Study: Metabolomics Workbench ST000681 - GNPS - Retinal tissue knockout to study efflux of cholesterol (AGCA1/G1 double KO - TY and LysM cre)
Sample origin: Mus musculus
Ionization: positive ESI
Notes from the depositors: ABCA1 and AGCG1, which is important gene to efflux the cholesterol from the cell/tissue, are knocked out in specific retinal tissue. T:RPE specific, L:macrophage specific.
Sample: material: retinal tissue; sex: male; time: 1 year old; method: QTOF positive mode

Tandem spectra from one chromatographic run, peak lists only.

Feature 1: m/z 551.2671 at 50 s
major [above 10% of base peak]: 331.1295,395.1010,451.1645,453.1660,524.2626. minor [below 10%]: 377.0946,387.1958,433.1562,491.1259,513.1806.

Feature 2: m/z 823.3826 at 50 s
major [above 10% of base peak]: 395.1026,409.1731,437.1931,451.1631,453.1653,455.1674,491.1234,524.2582,551.2628,823.3747.

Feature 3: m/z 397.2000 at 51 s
major [above 10% of base peak]: 119.0853,133.0637,135.0798,257.0553,281.1403,313.1208,369.1815,397.2021. minor [below 10%]: 150.0249,175.0142.

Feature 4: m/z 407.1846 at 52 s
major [above 10% of base peak]: 119.0860,133.0657,257.0551,263.1251,281.1389,313.1219,369.1843,397.2029,397.2545,397.3085.

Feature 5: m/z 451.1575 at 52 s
major [above 10% of base peak]: 395.0995,397.2029,418.2233,427.2364,435.1582,451.1606. minor [below 10%]: 331.1319,407.1803,414.2272,434.1816.

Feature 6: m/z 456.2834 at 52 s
major [above 10% of base peak]: 59.0629,88.1131,331.1281,395.1000,397.1992,427.2379,435.1593,451.1574,451.2120. minor [below 10%]: 418.2224.

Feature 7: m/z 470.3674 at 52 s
major [above 10% of base peak]: 395.0972,397.2005,435.1583,451.1644,456.1682,456.2722,470.3650. minor [below 10%]: 331.1350,427.2292,451.2113.

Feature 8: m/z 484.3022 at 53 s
major [above 10% of base peak]: 88.1130,395.1044,435.1610,451.1643,453.3320,456.1713,456.2732,470.2984,470.3664,484.3090.

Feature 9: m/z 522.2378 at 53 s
major [above 10% of base peak]: 393.0863,449.1488,484.3068,522.2402. minor [below 10%]: 337.0241,435.1594,451.1653,456.1738,456.2680,470.3666.

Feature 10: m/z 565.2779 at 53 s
major [above 10% of base peak]: 337.0245,393.0874,449.1489,522.2407,565.2802. minor [below 10%]: 59.0628,260.9909,456.1726,484.3065,509.2180.

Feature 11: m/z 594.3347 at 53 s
major [above 10% of base peak]: 337.0237,393.0862,449.1482,509.2179,565.2797,594.3310. minor [below 10%]: 88.1131,484.3086,522.2314,538.2689.

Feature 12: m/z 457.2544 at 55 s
major [above 10% of base peak]: 59.0627,161.1317,437.1917,455.1692,455.2540,457.2499. minor [below 10%]: 119.0854,133.1009,135.0804,439.1987.

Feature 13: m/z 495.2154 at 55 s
major [above 10% of base peak]: 455.1704,455.2531,457.2497,495.2150. minor [below 10%]: 161.1323,435.1560,437.1923,439.2023,457.1747.

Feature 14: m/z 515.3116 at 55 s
major [above 10% of base peak]: 59.0629,495.2163,515.3127. minor [below 10%]: 435.1575,437.1966,455.1702,455.2563,457.2554,473.1436.

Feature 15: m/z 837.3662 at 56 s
major [above 10% of base peak]: 423.1550,453.1684,495.2169,515.3121. minor [below 10%]: 455.1698,457.2631,473.1494,515.1918,515.3984,652.5354.

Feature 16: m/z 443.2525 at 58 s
major [above 10% of base peak]: 59.0623,381.1105,423.1570,443.2542. minor [below 10%]: 119.0854,147.1160,350.0993,406.1654,423.2706.

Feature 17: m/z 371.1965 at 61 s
major [above 10% of base peak]: 59.0623,163.0746,318.3003,343.1530,371.1981. minor [below 10%]: 175.0155,185.1272,256.2644,360.1862.

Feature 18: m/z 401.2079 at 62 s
major [above 10% of base peak]: 59.0627,88.1126,133.0644,134.0672,163.0740,315.1385,318.3013,343.1540,371.2002,401.2113.

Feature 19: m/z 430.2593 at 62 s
major [above 10% of base peak]: 88.1127,133.0652,318.2993,343.1548,371.1991,401.2111,401.2590,401.2895,413.2119,430.2566.

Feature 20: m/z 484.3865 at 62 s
major [above 10% of base peak]: 88.1129,133.0860,327.2027,401.2113,401.2742,430.2457,430.2689,430.3347,467.3560,484.3853.

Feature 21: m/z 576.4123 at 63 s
major [above 10% of base peak]: 184.0724,559.3805,568.3400,576.4093. minor [below 10%]: 133.0845,277.2139,447.2572,550.3309.

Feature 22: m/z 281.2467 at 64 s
major [above 10% of base peak]: 149.0229,150.0266,151.0282,235.1692,263.1267,263.2361. minor [below 10%]: 57.0724,207.0901,251.1967,281.2464.

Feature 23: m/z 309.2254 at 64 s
major [above 10% of base peak]: 149.0241,150.0254,151.0290,187.0005,235.1704,245.2326,251.1994,281.1757,281.2509,299.2564.

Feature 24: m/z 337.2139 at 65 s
major [above 10% of base peak]: 59.0625,321.2405,335.1252,337.2153. minor [below 10%]: 133.0637,159.1181,299.2576,335.2042.

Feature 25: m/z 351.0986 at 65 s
major [above 10% of base peak]: 321.2431,335.1263,337.2147,351.0997. minor [below 10%]: 133.0638,159.1166,187.1115,299.2544,337.1332,337.1730.

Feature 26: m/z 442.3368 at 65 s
major [above 10% of base peak]: 321.2415,335.1287,337.2171,351.0993. minor [below 10%]: 133.0660,263.1320,299.2554,351.2126,351.2482,425.3116.

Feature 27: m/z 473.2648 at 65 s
major [above 10% of base peak]: 59.0626,335.1263,351.0981,473.2632. minor [below 10%]: 233.1775,321.2400,337.2172,425.3149,442.2655,442.3470.

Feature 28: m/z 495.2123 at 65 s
major [above 10% of base peak]: 335.1246,351.1014,473.2663,473.3418. minor [below 10%]: 184.0714,321.2417,337.2101,425.3189,442.3526.

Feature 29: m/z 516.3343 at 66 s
major [above 10% of base peak]: 351.1039,473.2619,473.3412,495.2170. minor [below 10%]: 59.0629,119.0851,184.0716,335.1250,442.3555,495.3171.

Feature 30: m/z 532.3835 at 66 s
major [above 10% of base peak]: 351.0998,473.2643,473.3461,495.2153,515.3564,516.3180,532.3816. minor [below 10%]: 133.0855,335.1240,403.2271.

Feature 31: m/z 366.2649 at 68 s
major [above 10% of base peak]: 88.1124,299.2572,317.1154. minor [below 10%]: 246.2313,263.2380,264.2465,281.2480,300.2621,301.1400,313.1418.

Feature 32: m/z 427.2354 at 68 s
major [above 10% of base peak]: 59.0617,159.0786,215.1428,299.2592,300.2611,313.1191,317.1145,369.1897,386.2083,427.2406.

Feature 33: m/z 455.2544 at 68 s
major [above 10% of base peak]: 59.0623,299.2597,313.1195,317.1143,366.2584,386.2131,427.2380,455.2540. minor [below 10%]: 215.1441,369.1886.

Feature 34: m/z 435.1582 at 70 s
major [above 10% of base peak]: 199.0733,274.2741,299.1623,399.2071,399.2494,399.3305,435.1570. minor [below 10%]: 317.1103,379.3082,396.3297.

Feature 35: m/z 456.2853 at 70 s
major [above 10% of base peak]: 435.1546,448.3430,456.2826. minor [below 10%]: 59.0626,156.1378,399.2481,423.3266,440.3553.

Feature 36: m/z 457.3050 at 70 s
major [above 10% of base peak]: 156.1379,448.3414. minor [below 10%]: 59.0626,161.1327,399.2494,423.3286,435.1571,440.3541.

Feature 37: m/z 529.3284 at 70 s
major [above 10% of base peak]: 59.0619,184.0724,448.3411,456.2842,457.2961,520.3392,529.3239. minor [below 10%]: 435.1562,502.3293,503.2441.

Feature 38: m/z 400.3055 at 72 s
major [above 10% of base peak]: 133.0637,135.0795,207.1022,208.1045,249.1106,264.1328,271.1557,332.3304,398.2043,398.3217.

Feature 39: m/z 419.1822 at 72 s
major [above 10% of base peak]: 133.0643,249.1115,271.1536,383.2790,398.2044,398.3246,400.2520,400.3067,400.3830,419.1812.

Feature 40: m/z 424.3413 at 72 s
major [above 10% of base peak]: 271.1579,383.2816,398.2050,398.3314,400.2499,419.1842,424.3393. minor [below 10%]: 239.1494,335.2829,419.2642.

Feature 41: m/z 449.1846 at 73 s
major [above 10% of base peak]: 243.0178,398.2068,400.2609,419.1837,424.3402,449.1826. minor [below 10%]: 85.0289,147.0198,383.2795,398.3275.

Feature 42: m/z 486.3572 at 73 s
major [above 10% of base peak]: 419.1835,424.3445,449.1819,449.2906,449.3440,455.2449,472.3403,486.3574. minor [below 10%]: 88.1136,398.2086.

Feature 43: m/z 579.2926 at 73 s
major [above 10% of base peak]: 184.0731,301.1411,568.3409,576.4105. minor [below 10%]: 452.1723,550.3309,559.3760,559.3977,562.2808.

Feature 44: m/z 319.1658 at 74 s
major [above 10% of base peak]: 133.0635,161.0962,187.1171,221.1159,231.0988,249.1166,294.1931,309.1643,309.2477,319.1679.

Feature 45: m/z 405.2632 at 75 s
major [above 10% of base peak]: 133.0655,231.1004,292.2534,319.1694,319.2387,367.2656,384.2704,384.2875,384.3123,384.3341.

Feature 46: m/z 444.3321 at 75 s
major [above 10% of base peak]: 121.0656,133.0853,315.1815,319.1686,367.2719,384.3361,405.1696,405.2647,427.3081,444.3317.

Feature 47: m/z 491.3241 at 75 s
major [above 10% of base peak]: 184.0721,315.1830,384.3392,405.2659,427.3085,444.3352,491.3230. minor [below 10%]: 319.1719,367.2763,405.1712.

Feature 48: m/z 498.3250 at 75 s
major [above 10% of base peak]: 184.0712,427.3055,444.3346,491.3230. minor [below 10%]: 315.1802,319.1651,327.2019,367.2722,405.1643,405.2614.

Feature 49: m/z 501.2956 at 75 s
major [above 10% of base peak]: 59.0627,184.0715,327.2009,427.3027,491.3275,498.3305,498.4008,501.2965. minor [below 10%]: 444.3232,444.3463.

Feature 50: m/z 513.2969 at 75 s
major [above 10% of base peak]: 59.0620,405.2623,491.3258,498.4023,501.2947,501.3951,513.2953. minor [below 10%]: 327.1996,481.3751,498.3383.

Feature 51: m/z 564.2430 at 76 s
major [above 10% of base peak]: 119.0854,133.0640,327.2031,413.1943,491.3241,498.4121,501.2965,503.1873,513.2965. minor [below 10%]: 501.3748.

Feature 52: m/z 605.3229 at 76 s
major [above 10% of base peak]: 133.0640,413.1979,491.3281,498.3941,501.2963,513.2977,547.2711,564.2505,564.3541,605.3167.

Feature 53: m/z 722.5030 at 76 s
major [above 10% of base peak]: 605.3228,661.4561,678.4785,722.5067. minor [below 10%]: 133.0858,177.1114,291.2316,491.3186,501.2961,705.4933.

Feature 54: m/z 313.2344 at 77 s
major [above 10% of base peak]: 91.0542,149.0229,205.0850,235.1631,313.2346. minor [below 10%]: 133.1037,137.0999,179.1056,230.1448,247.2264.

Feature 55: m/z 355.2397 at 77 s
major [above 10% of base peak]: 59.0618,119.0858,149.0221,235.1688,249.1620,261.1658,279.1731,279.2340,313.2377,314.2097.

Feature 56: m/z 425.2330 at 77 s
major [above 10% of base peak]: 133.0635,135.0793,141.0905,149.0238,249.1652,279.1764,291.1596,314.2174,355.2343,425.2314.

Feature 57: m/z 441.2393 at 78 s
major [above 10% of base peak]: 223.0505,375.1122,431.1735,431.2711. minor [below 10%]: 59.0624,271.2069,291.1584,319.0484,335.1819,425.3430.

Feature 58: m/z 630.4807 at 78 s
major [above 10% of base peak]: 184.0727,385.2720,413.2676,526.2922,554.2903,610.3446,630.4778. minor [below 10%]: 133.0858,451.1626,459.2761.

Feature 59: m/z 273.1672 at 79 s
major [above 10% of base peak]: 59.0622,118.0888,213.2395,222.9106,227.1970,249.8337,255.1691,256.2605,256.2797. minor [below 10%]: 88.0736.

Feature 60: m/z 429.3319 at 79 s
major [above 10% of base peak]: 59.0620,133.0988,226.1362,255.1729,273.1670,273.2482. minor [below 10%]: 88.1100,259.1925,273.2020,273.2167.

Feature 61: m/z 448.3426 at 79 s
major [above 10% of base peak]: 273.1671,431.1727,448.3396. minor [below 10%]: 85.0303,147.1165,223.0503,319.0567,335.1769,375.1082,429.3064.

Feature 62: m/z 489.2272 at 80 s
major [above 10% of base peak]: 59.0626,119.0858,249.1119,405.1644,416.2127,431.1776,448.3435,465.2257,472.2832,489.2297.

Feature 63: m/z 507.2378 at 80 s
major [above 10% of base peak]: 59.0634,249.1126,405.1704,431.1738,448.3443,465.2286,472.2684,489.2292,489.3127,490.2320.

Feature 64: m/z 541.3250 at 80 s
major [above 10% of base peak]: 249.1128,405.1725,431.1799,448.3477,465.2242,472.2844,489.2299,490.2329,507.2473,507.3285.

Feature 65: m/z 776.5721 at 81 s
major [above 10% of base peak]: 590.4239,591.3594,699.4069,776.5723. minor [below 10%]: 133.0854,177.1117,546.3997,573.4005,586.4506,759.5508.

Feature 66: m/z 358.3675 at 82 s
major [above 10% of base peak]: 253.1423,281.2091,301.1406,309.2044,332.3294,358.3675. minor [below 10%]: 193.1213,221.1181,240.2700,341.0919.

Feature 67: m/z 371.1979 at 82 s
major [above 10% of base peak]: 159.0204,281.2093,301.1400,309.2072,332.3329,358.3678,371.1984. minor [below 10%]: 59.0625,215.0841,341.0932.

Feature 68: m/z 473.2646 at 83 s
major [above 10% of base peak]: 59.0624,358.3678,371.1980,400.3418,473.2649. minor [below 10%]: 301.1382,332.3314,341.2693.

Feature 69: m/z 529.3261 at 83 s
major [above 10% of base peak]: 184.0717,359.2118,361.2722,400.3431,473.2688,485.3494,496.3400,502.3036,502.3736,529.3251.

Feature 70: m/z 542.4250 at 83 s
major [above 10% of base peak]: 359.2042,361.2765,400.3393,473.2567,485.3463,496.3402,502.2985,502.3759,529.3284,542.4241.

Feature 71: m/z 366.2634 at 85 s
major [above 10% of base peak]: 88.1128,149.0222,317.1163. minor [below 10%]: 133.0873,195.1227,205.0841,279.1621,309.1926,309.2332,349.2986.

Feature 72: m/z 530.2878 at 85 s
major [above 10% of base peak]: 249.1123,283.1758,317.1154,389.2692,437.3481,454.1707,454.2984,454.3753,489.2267,530.2917.

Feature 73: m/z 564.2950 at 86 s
major [above 10% of base peak]: 119.0850,389.2711,454.1697,489.2229,530.2885,530.3753,547.2728,547.3971,564.2990. minor [below 10%]: 279.1232.

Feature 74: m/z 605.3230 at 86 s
major [above 10% of base peak]: 415.2542,600.4676,605.3169. minor [below 10%]: 59.0622,133.0847,177.1113,547.2729,547.4027,583.4429.

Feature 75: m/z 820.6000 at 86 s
major [above 10% of base peak]: 459.2761,644.4955,678.4750,820.5985. minor [below 10%]: 133.0852,177.1123,600.4669,605.4240,635.3843,661.4495.

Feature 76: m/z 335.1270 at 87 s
major [above 10% of base peak]: 149.0218,150.0260,151.0272,207.0902,281.1600. minor [below 10%]: 206.0936,225.1253,255.2289,281.1979,281.2420.

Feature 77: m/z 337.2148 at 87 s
major [above 10% of base peak]: 59.0631,150.0267,151.0280,335.1242. minor [below 10%]: 149.0228,207.0898,281.0890,281.1591,335.2191,335.2553.

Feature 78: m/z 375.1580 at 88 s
major [above 10% of base peak]: 142.0771,157.0991,173.0566,225.0863,273.1802,335.1190,337.2237,355.1918,355.2419,375.1529.

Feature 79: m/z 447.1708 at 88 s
major [above 10% of base peak]: 135.0780,415.2085,431.1743,432.2366,447.1678. minor [below 10%]: 119.0852,281.1348,303.1801,377.1662,432.1786.

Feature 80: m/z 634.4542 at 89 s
major [above 10% of base peak]: 315.1800,415.2085,431.1675,441.3199,447.1701,458.3476,617.4269,634.4468. minor [below 10%]: 133.0858,291.2285.

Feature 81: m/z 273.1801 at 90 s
major [above 10% of base peak]: 133.0630,149.0222,189.1254,273.1774. minor [below 10%]: 59.0630,121.0280,143.0798,144.0844,205.1534,256.2294.

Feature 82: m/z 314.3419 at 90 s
major [above 10% of base peak]: 149.0242,273.1767,297.2440,314.3424. minor [below 10%]: 91.0547,150.0270,189.1241,205.0850,256.2267,279.2325.

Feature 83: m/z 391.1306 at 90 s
major [above 10% of base peak]: 149.0230,159.1160,205.1226,273.1758,314.3410,355.1916,361.1768,391.1304. minor [below 10%]: 133.0644,144.0911.

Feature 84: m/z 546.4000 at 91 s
major [above 10% of base peak]: 184.0725,522.3560,529.3715,546.3961. minor [below 10%]: 133.0850,291.2271,314.3412,391.2814,403.2324,504.3469.

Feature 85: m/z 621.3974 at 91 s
major [above 10% of base peak]: 371.2301,556.4413,561.3964,590.4257,621.3970. minor [below 10%]: 291.2340,539.4148,546.4024,561.3229,573.3939.

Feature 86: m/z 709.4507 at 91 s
major [above 10% of base peak]: 556.4429,561.3944,590.4254,621.3984,709.4494. minor [below 10%]: 371.2264,573.3911.

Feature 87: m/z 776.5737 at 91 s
major [above 10% of base peak]: 556.4440,561.3961,590.4252,621.3933,709.4485,776.5692. minor [below 10%]: 133.0854,371.2226,573.4005,591.3542.

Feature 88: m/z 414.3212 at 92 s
major [above 10% of base peak]: 271.1530,358.3672,397.2951,400.3430,414.3194. minor [below 10%]: 121.0645,133.0844,189.1294,341.2697,397.2031.

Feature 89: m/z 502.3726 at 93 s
major [above 10% of base peak]: 184.0733,478.3251,485.3447,496.3413,502.3759. minor [below 10%]: 124.9993,313.2777,359.2104.

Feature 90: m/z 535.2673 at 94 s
major [above 10% of base peak]: 59.0625,327.2011,459.2500,475.2270,512.4177,518.3180. minor [below 10%]: 313.2750,381.2962,495.3884,496.3404.

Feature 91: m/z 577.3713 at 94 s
major [above 10% of base peak]: 459.2487,512.4149,518.3209,534.2974,534.3462,535.2780,535.3408,577.3716. minor [below 10%]: 327.2028,534.4154.

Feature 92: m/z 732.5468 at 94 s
major [above 10% of base peak]: 503.3062,577.3727,688.5233,732.5467. minor [below 10%]: 133.0855,177.1109,518.3210,547.3329,671.4982.

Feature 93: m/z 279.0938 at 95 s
major [above 10% of base peak]: 149.0228,205.0856. minor [below 10%]: 121.0288.

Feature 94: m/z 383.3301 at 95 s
major [above 10% of base peak]: 142.0776,157.0999,203.1424,227.1269,301.1426,346.2755,370.2939,383.3302. minor [below 10%]: 165.0925,203.1069.

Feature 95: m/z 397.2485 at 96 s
major [above 10% of base peak]: 59.0620,157.1004,227.1260,301.1369,346.2747,370.2949,383.3311. minor [below 10%]: 383.1866,383.2193,383.2610.

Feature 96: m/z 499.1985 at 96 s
major [above 10% of base peak]: 283.1761,451.3654,468.3906,499.1975. minor [below 10%]: 133.0856,177.1118,195.1233,239.1496,383.3327,457.1481.

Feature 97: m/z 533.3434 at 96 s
major [above 10% of base peak]: 283.1758,468.3899,499.1985,517.3700,533.3456. minor [below 10%]: 119.0860,250.9849,451.3632,457.1507,499.3467.

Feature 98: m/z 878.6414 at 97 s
major [above 10% of base peak]: 459.2799,600.4691,644.4947,878.6414. minor [below 10%]: 133.0848,177.1117,415.2562,583.4463,627.4704,679.4073.

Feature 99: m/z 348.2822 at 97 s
major [above 10% of base peak]: 113.0598,187.1033,313.2717,331.2759,337.0905,337.1921,337.2158,337.2377,337.2743,348.2803.

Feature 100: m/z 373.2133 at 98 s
major [above 10% of base peak]: 351.2296,366.2625,373.2110. minor [below 10%]: 133.0630,159.1154,160.1205,337.2125,351.0983,351.2761,366.3317.

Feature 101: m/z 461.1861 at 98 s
major [above 10% of base peak]: 313.2717,373.2094,389.1273,436.2855,444.3629,445.1878,445.2941,454.1746,454.2976,461.1816.

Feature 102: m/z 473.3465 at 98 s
major [above 10% of base peak]: 59.0624,445.2885,454.2959,461.1913,473.3437. minor [below 10%]: 313.2768,373.2121,444.3653,445.1903,461.2404.

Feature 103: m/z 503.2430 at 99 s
major [above 10% of base peak]: 59.0618,473.2614,473.3411,489.3139,503.2475. minor [below 10%]: 119.0841,445.1895,445.2893,454.2855,461.1880.

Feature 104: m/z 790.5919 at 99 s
major [above 10% of base peak]: 547.3264,746.5620,790.5872. minor [below 10%]: 133.0843,177.1102,473.3422,489.3191,503.2998,591.3591.

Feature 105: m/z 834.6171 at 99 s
major [above 10% of base peak]: 591.3558,746.5612,790.5884,834.6140. minor [below 10%]: 133.0849,177.1104,473.3451,489.3203,547.3316,635.3806.

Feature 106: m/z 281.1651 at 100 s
major [above 10% of base peak]: 149.0226,150.0258,151.0280,281.1647. minor [below 10%]: 121.0275,122.0326,123.0314,205.0876,206.0854,207.0870.

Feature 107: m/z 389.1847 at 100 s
major [above 10% of base peak]: 195.1221,314.3415,363.3099,380.3364,389.1819. minor [below 10%]: 59.0620,133.0864,151.0952,177.1111,380.2881.

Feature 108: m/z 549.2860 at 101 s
major [above 10% of base peak]: 59.0628,184.0726,510.3525,522.3563,549.2862. minor [below 10%]: 429.3186,492.3419,504.3453.

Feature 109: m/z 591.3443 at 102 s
major [above 10% of base peak]: 279.1588,371.2287,522.3591,539.4152,556.4396,557.2917,574.3198,591.3449. minor [below 10%]: 149.0222,205.0859.

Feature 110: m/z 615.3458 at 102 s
major [above 10% of base peak]: 59.0627,279.1596,371.2276,556.4379,557.2949,574.3228,591.3460,615.3427. minor [below 10%]: 522.3490,539.4075.

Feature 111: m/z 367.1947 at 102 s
major [above 10% of base peak]: 88.1126,89.1173,367.1947. minor [below 10%]: 56.9667,221.1164,294.2041,294.2178,311.1814,311.2003,311.2945.

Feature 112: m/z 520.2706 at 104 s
major [above 10% of base peak]: 327.2025,457.1489,495.3844,496.3419,496.3950,503.2469,512.3621,512.4173,513.2162,513.4205.

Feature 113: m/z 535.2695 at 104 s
major [above 10% of base peak]: 59.0627,327.2037,457.1500,495.3951,503.2439,512.4164,513.2128,513.4156,535.2692. minor [below 10%]: 435.1718.

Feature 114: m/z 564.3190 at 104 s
major [above 10% of base peak]: 88.1134,457.1497,503.2432,512.4160,513.4177,535.2657,564.3170. minor [below 10%]: 327.2052,435.1744,513.2119.

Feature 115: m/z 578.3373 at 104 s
major [above 10% of base peak]: 88.1132,327.2018,457.1503,503.2357,512.4225,513.4211,535.2693,547.2686,564.3315,578.3392.

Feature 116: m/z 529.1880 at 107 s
major [above 10% of base peak]: 385.2939,401.2618,457.1514,473.1243,499.1948,529.1916. minor [below 10%]: 59.0629,401.3462,499.3137,499.3617.

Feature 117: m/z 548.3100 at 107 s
major [above 10% of base peak]: 327.2894,473.2644,499.1992,532.3387,548.3085. minor [below 10%]: 146.9817,457.1531,473.1258,489.2361,529.1888.

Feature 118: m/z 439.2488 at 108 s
major [above 10% of base peak]: 133.0638,135.0789,205.1208,263.1294,283.2634,341.0975,341.2644,372.3460,439.2502. minor [below 10%]: 305.2479.
